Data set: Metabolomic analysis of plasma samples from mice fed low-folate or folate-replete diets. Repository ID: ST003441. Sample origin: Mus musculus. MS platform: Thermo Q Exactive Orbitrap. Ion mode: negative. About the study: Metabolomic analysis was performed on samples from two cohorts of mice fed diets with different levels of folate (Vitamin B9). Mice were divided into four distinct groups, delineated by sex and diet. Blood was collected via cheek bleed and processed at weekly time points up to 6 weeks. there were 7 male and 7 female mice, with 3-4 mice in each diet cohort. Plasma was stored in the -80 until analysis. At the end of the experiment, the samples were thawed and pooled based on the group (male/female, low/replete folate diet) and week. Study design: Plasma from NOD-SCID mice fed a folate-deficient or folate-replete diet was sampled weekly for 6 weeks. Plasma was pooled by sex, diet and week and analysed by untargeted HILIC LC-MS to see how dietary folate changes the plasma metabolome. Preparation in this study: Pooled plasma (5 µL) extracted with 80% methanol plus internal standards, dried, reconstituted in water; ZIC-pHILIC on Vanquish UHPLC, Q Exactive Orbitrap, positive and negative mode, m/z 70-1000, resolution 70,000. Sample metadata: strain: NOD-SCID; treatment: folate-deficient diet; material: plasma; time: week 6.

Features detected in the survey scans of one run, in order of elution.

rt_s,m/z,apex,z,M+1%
851,182.110,6.9e4,-,-
853,205.095,1.5e5,-,-
853,174.102,1.1e5,-,-
853,114.936,7.0e4,-,-
854,231.993,8.7e4,-,-
854,187.071,6.2e4,-,-
854,123.947,4.1e4,-,-
857,245.088,4.9e4,-,-
863,154.948,4.0e5,-,-
868,143.108,3.0e5,-,-
869,114.936,5.8e4,-,-
874,187.121,4.8e4,-,-
875,80.965,2.1e5,-,-
875,246.992,7.3e4,-,-
882,78.959,5.5e4,-,-
883,632.176,7.9e4,1,40
888,78.959,5.1e4,-,-
889,125.900,4.8e4,-,-
890,114.936,5.9e4,-,-
891,194.940,1.1e5,-,-
892,143.108,2.8e5,-,-
892,276.932,8.6e4,-,-
892,358.882,7.3e4,-,-
896,140.966,5.0e4,-,-
897,116.929,2.7e5,-,-
897,298.914,1.0e5,-,-
898,78.959,4.9e4,-,-
900,114.936,5.5e4,-,-
903,116.929,2.9e5,-,-
903,280.904,7.3e4,-,-
903,78.959,4.6e4,-,-
904,123.902,1.2e5,-,-
906,117.929,3.8e4,-,-
909,94.993,1.0e5,-,-
914,143.108,3.0e5,-,-
914,114.933,2.3e5,-,-
917,174.912,8.4e4,-,-
917,240.884,4.0e4,-,-
918,143.108,2.8e5,-,-
918,134.920,1.4e5,-,-
